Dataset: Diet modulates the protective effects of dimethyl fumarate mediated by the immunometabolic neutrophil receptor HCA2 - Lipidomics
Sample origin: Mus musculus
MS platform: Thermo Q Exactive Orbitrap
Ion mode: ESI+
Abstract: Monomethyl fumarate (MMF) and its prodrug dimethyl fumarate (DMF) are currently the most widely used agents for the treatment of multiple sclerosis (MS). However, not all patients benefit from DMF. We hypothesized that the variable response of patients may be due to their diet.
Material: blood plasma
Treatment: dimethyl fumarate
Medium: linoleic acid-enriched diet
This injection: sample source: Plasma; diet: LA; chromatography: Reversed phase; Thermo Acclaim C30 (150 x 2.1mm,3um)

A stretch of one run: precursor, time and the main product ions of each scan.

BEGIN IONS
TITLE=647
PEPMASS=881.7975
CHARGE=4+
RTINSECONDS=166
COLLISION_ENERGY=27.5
283.265 7
309.279 100
310.284 17
327.203 9
371.228 9
697.326 7
1103.714 7
1530.959 7
1857.039 10
1899.772 8
END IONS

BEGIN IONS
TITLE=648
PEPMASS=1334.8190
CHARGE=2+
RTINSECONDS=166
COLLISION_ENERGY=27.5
483.251 100
484.255 21
507.248 14
509.265 18
542.324 92
543.327 35
568.345 14
843.703 12
1817.784 14
2582.819 14
END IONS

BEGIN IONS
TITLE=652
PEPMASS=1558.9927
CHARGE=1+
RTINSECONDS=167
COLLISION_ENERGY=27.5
168.868 30
179.399 33
179.519 32
184.074 57
184.537 28
233.242 38
285.394 37
404.969 46
514.668 44
520.346 100
END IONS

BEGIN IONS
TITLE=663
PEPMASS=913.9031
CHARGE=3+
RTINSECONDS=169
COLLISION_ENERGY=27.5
221.138 6
239.150 5
283.176 9
287.150 6
307.264 13
309.280 100
310.283 14
327.202 8
371.227 7
415.255 5
END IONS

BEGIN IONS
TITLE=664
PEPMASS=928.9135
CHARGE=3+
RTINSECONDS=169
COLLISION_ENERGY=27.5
221.138 5
283.176 7
309.280 100
310.283 14
327.204 7
END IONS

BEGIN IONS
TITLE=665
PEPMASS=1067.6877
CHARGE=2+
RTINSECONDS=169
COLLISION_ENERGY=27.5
184.074 100
185.078 16
309.279 13
520.341 17
521.345 28
522.345 15
546.357 10
547.360 19
548.364 14
END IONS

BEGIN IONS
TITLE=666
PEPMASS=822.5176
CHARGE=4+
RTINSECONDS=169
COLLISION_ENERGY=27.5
239.149 5
283.175 9
309.279 100
310.283 19
327.203 7
419.228 5
END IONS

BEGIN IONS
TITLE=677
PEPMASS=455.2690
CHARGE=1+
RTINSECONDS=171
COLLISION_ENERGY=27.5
85.052 25
120.081 34
146.061 20
152.053 19
189.103 12
203.118 62
235.090 91
236.098 73
343.148 8
399.211 100
END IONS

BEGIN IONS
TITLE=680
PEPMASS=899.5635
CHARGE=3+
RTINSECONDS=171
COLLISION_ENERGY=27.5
221.138 4
239.149 4
283.176 6
309.280 100
310.283 13
327.200 5
371.229 6
END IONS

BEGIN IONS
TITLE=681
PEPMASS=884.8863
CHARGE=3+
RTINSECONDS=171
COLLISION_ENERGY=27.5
221.138 6
239.150 5
283.176 7
309.279 100
310.283 18
327.202 6
331.177 5
371.229 4
END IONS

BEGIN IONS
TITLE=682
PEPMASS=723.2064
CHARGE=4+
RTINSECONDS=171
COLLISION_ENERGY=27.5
221.139 5
239.149 8
283.176 6
283.264 11
309.279 100
310.283 14
327.202 5
371.230 6
1110.333 4
1951.576 5
END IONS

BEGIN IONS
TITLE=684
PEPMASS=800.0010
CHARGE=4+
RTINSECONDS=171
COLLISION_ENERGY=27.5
239.150 5
283.177 4
287.149 4
309.279 100
309.315 5
310.283 12
327.203 6
371.229 7
415.253 5
419.230 4
END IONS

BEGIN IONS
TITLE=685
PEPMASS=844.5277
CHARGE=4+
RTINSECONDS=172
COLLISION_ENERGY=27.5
239.149 5
283.176 7
309.280 100
310.284 22
327.200 5
371.228 7
519.366 4
852.484 4
1095.081 4
END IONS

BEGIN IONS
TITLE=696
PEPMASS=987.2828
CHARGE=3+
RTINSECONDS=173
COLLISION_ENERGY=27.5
283.176 7
287.149 4
309.280 100
310.283 25
327.201 5
371.230 6
1978.372 4
2429.262 4
END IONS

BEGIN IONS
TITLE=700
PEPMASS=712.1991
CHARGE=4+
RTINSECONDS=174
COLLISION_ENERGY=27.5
221.139 10
239.151 11
283.176 12
283.265 17
307.265 40
309.279 100
310.284 15
327.202 8
1872.552 9
2455.015 8
END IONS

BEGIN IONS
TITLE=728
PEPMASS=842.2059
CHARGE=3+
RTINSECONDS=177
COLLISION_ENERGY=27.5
177.113 21
184.074 24
239.149 10
283.176 13
309.280 100
310.282 25
327.202 10
371.230 8
415.254 7
496.343 7
END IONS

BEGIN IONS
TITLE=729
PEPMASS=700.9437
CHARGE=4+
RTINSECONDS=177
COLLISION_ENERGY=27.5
210.519 6
213.939 5
218.451 5
283.264 16
309.279 100
310.281 13
483.451 6
539.612 7
742.387 8
935.760 8
END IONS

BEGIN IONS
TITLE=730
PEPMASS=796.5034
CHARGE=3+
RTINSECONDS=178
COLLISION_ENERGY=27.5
175.097 6
177.113 19
199.097 4
239.149 7
283.177 8
283.265 10
309.280 100
310.283 20
327.204 5
331.175 5
END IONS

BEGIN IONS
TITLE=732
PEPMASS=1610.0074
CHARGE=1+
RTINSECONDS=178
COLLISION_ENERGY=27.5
146.982 45
459.252 63
509.265 100
510.274 32
518.322 75
568.346 71
569.343 28
968.518 20
974.866 24
1268.347 23
END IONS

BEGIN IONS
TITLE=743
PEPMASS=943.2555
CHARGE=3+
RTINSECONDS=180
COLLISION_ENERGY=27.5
239.150 4
283.176 5
309.280 100
310.283 15
327.202 6
371.230 4
END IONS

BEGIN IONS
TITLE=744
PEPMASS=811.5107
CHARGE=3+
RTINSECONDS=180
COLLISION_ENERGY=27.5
177.113 19
199.097 4
221.139 4
239.149 6
283.176 6
283.264 6
309.280 100
310.283 17
327.203 4
END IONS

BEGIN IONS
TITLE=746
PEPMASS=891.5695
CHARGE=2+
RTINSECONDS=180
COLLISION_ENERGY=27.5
131.070 8
133.086 92
155.070 10
177.113 30
184.074 12
283.264 34
284.268 13
307.264 100
309.279 13
419.229 9
END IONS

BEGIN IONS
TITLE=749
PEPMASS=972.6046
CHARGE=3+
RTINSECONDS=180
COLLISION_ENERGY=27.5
239.150 5
283.175 7
309.279 100
310.283 9
327.203 7
371.230 5
415.259 4
END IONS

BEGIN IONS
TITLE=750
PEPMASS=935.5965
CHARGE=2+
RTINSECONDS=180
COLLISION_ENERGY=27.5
131.070 9
133.086 94
155.070 11
177.113 36
239.149 9
283.264 30
307.264 100
309.279 19
333.279 8
371.229 8
END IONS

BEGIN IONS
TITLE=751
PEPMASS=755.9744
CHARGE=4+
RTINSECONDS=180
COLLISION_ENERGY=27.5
239.149 5
283.177 6
309.280 100
310.285 8
327.204 5
END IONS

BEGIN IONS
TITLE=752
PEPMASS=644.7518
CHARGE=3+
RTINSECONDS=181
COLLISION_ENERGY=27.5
133.086 100
177.112 29
239.150 13
283.176 16
307.265 74
309.279 43
327.209 12
543.742 14
814.624 15
901.798 17
END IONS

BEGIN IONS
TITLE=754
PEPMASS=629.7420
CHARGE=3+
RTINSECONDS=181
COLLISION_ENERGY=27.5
133.086 100
155.663 15
177.113 34
307.264 95
363.516 22
477.479 25
477.547 23
1599.547 30
1623.168 31
END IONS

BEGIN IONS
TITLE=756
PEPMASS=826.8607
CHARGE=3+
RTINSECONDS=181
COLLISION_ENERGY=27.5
177.112 27
239.151 9
283.176 12
283.263 10
307.265 9
308.266 9
309.279 100
310.283 33
327.203 9
371.230 8
END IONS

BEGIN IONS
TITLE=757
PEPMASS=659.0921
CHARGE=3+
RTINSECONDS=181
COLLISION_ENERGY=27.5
177.113 43
283.176 14
307.264 100
309.280 37
409.662 15
416.216 16
561.109 18
1018.564 20
1525.752 20
1779.099 19
END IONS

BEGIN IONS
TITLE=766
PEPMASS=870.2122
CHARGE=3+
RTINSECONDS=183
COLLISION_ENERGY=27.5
239.149 7
283.176 8
307.264 23
308.268 5
309.280 100
310.283 17
327.202 8
331.175 5
371.228 5
419.228 5
END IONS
